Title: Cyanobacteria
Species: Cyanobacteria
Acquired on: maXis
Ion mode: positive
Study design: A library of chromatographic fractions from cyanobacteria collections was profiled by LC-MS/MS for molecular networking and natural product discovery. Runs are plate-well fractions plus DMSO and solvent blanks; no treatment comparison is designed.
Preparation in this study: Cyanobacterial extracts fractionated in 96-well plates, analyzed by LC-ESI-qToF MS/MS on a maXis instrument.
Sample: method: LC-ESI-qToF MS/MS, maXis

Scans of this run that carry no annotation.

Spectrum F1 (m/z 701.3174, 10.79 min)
{"mz": [158.964,226.953,362.927,430.913,498.899,538.233,541.221,555.237,556.246,557.245,566.891,656.298,657.300,658.303],
 "abundance": [23,81,28,100,33,36,69,32,64,30,29,45,73,26]}

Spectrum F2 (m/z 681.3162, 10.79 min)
{"mz": [226.955,421.256,473.233,494.272,503.245,504.240,549.286,551.286,559.268,560.272,593.273,594.291,679.351,679.489],
 "abundance": [35,21,20,18,31,23,33,23,100,28,48,50,100,20]}

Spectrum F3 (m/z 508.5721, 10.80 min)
{"mz": [158.965,216.171,226.955,268.302,284.810,290.967,306.895,318.811,372.166,372.193,403.241,465.385,466.391,492.367],
 "abundance": [27,28,45,33,51,30,38,27,49,31,30,100,29,29]}

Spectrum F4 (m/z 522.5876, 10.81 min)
{"mz": [184.888,190.900,203.226,216.933,227.918,232.126,270.315,271.317,272.323,284.286,396.324,482.776,489.297,520.579],
 "abundance": [87,31,33,31,34,36,34,39,36,32,32,33,44,100]}

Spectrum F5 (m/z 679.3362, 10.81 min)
{"mz": [226.952,503.243,549.292,559.270,560.267,587.270,588.272,593.279,594.281,595.284,631.439,633.312,634.296,677.441],
 "abundance": [18,28,20,100,41,25,18,32,25,16,16,42,20,30]}

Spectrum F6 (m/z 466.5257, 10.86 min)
{"mz": [135.112,168.080,184.979,226.949,242.286,270.320,285.811,310.341,345.065,352.808,420.213,425.324,463.258,464.291],
 "abundance": [75,60,77,100,68,62,62,60,73,71,65,69,68,61]}

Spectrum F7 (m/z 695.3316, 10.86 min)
{"mz": [226.950,311.289,421.234,503.242,504.244,549.283,593.276,594.278,595.282,622.313,634.228,649.296,693.243,695.341],
 "abundance": [10,13,11,31,19,31,89,49,11,10,13,10,73,100]}

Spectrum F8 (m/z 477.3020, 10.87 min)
{"mz": [71.892,158.964,201.951,216.926,217.795,240.851,256.295,281.050,344.814,433.353,437.278,457.310,474.311,475.339],
 "abundance": [35,100,34,37,33,42,37,41,34,40,35,53,35,64]}

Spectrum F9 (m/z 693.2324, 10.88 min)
{"mz": [226.951,503.239,549.277,566.885,576.264,593.272,594.276,595.271,598.244,633.216,657.248,690.775,691.459,693.242],
 "abundance": [15,7,11,6,10,15,16,6,6,7,5,6,7,100]}

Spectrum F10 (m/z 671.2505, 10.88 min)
{"mz": [226.954,493.178,520.180,593.228,594.228,595.226,621.225,622.223,623.223,625.229,653.245,654.255,655.255,671.258],
 "abundance": [20,17,16,71,34,28,19,15,34,14,58,28,23,100]}

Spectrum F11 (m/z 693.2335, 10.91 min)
{"mz": [158.962,226.950,299.157,362.926,503.241,558.858,593.273,594.275,633.227,635.220,689.310,690.778,691.461,693.239],
 "abundance": [8,15,10,10,13,10,13,8,8,8,8,10,19,100]}

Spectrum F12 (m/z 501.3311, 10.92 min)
{"mz": [118.008,158.963,175.016,226.952,252.886,294.944,312.328,318.706,334.681,362.924,432.905,467.787,499.346,501.338],
 "abundance": [9,43,9,100,10,8,9,9,9,23,8,9,10,18]}

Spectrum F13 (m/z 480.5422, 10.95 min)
{"mz": [77.892,135.057,144.988,158.965,184.887,228.273,339.147,396.087,413.222,413.267,433.173,464.494,477.474,478.323],
 "abundance": [64,69,59,63,66,66,59,62,67,92,74,79,69,100]}

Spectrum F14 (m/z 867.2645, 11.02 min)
{"mz": [158.963,216.918,226.953,294.945,299.922,320.868,430.915,524.830,525.311,566.900,634.875,687.433,702.859,766.219],
 "abundance": [17,10,100,16,10,12,25,15,11,12,11,10,11,13]}

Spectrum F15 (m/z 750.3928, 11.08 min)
{"mz": [226.953,430.914,653.329,693.345,696.348,709.381,710.383,711.379,712.382,713.383],
 "abundance": [5,4,4,6,3,100,45,49,18,9]}

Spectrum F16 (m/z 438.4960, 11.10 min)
{"mz": [144.137,158.967,167.181,215.121,260.900,278.825,322.245,338.014,342.217,349.665,371.163,394.435,414.318,436.370],
 "abundance": [91,87,98,80,93,84,87,80,82,96,80,100,93,96]}

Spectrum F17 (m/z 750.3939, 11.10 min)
{"mz": [693.347,694.351,709.105,709.380,710.383,711.379,712.382],
 "abundance": [5,3,3,100,42,55,22]}

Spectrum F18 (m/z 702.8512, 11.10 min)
{"mz": [152.930,158.963,226.951,362.925,367.884,420.870,430.914,431.905,459.393,498.903,566.893,657.304,669.451,699.609],
 "abundance": [12,18,79,38,11,12,100,20,13,17,15,13,13,12]}

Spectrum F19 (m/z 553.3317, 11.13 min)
{"mz": [256.276,352.897,441.217,442.217,497.279,498.281,499.285,511.399,550.614],
 "abundance": [4,4,16,6,100,35,9,4,4]}

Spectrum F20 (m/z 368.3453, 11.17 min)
{"mz": [190.147,254.920,282.316,283.318,284.319,295.146,301.212,309.378,322.173,326.340,326.395,327.342,328.358,365.240],
 "abundance": [9,9,100,38,9,11,9,10,9,41,9,16,9,9]}

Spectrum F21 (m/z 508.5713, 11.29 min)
{"mz": [216.918,226.954,230.180,256.258,314.260,398.995,438.841,440.153,441.020,453.799,467.353,469.339,475.118,506.584],
 "abundance": [62,65,55,52,54,53,53,53,60,58,52,100,53,81]}

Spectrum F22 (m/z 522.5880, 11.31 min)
{"mz": [158.962,184.890,226.951,252.874,270.318,321.865,412.806,418.283,479.451,489.787,519.302,519.798,520.580,520.859],
 "abundance": [26,59,82,27,77,35,27,26,28,32,26,30,100,29]}

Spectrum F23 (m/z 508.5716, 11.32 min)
{"mz": [197.018,256.259,256.302,269.298,294.816,467.334,469.314,469.349,469.380,470.337,492.539,505.315,505.520,506.475],
 "abundance": [38,67,35,33,32,32,39,100,35,38,32,44,36,32]}

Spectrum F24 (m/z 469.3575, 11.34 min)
{"mz": [200.857,200.957,286.827,334.954,336.916,399.769,412.479,421.146,466.332,466.530,467.304,467.351,467.538,469.362],
 "abundance": [7,6,5,5,6,5,6,6,5,38,12,7,32,100]}

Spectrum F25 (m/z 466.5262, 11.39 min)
{"mz": [158.962,163.072,184.887,194.018,226.949,243.945,298.996,331.197,382.165,397.003,397.388,401.273,463.444,464.523],
 "abundance": [100,42,55,43,42,44,67,45,50,46,46,44,48,59]}

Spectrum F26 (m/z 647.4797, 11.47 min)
{"mz": [149.025,158.966,183.122,218.919,228.959,320.868,362.923,430.904,447.891,503.250,549.275,611.425,645.485,647.489],
 "abundance": [11,10,13,10,11,12,22,11,12,12,10,11,17,100]}

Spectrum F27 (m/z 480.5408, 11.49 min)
{"mz": [173.134,180.104,204.248,205.197,216.968,226.957,242.290,402.202,412.922,441.292,464.781,465.360,477.488,478.461],
 "abundance": [47,51,46,46,52,45,100,45,51,68,55,52,71,45]}

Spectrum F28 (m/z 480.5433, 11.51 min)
{"mz": [189.057,203.981,226.950,243.935,250.116,254.285,265.065,267.833,286.303,320.875,437.377,477.326,478.412,480.550],
 "abundance": [4,4,8,6,4,5,4,4,4,5,6,8,5,100]}

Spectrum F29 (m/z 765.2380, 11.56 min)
{"mz": [64.922,86.056,158.966,226.953,324.206,430.913,566.898,594.329,595.304,609.302,610.312,611.311,763.518,765.249],
 "abundance": [7,7,10,13,7,7,8,7,9,40,10,12,7,100]}

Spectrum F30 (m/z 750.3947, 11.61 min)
{"mz": [226.952,474.931,494.566,566.880,661.517,662.428,685.446,695.355,709.382,710.383,711.386,712.378,746.845,747.844],
 "abundance": [27,13,14,11,12,10,10,10,100,57,33,25,27,16]}
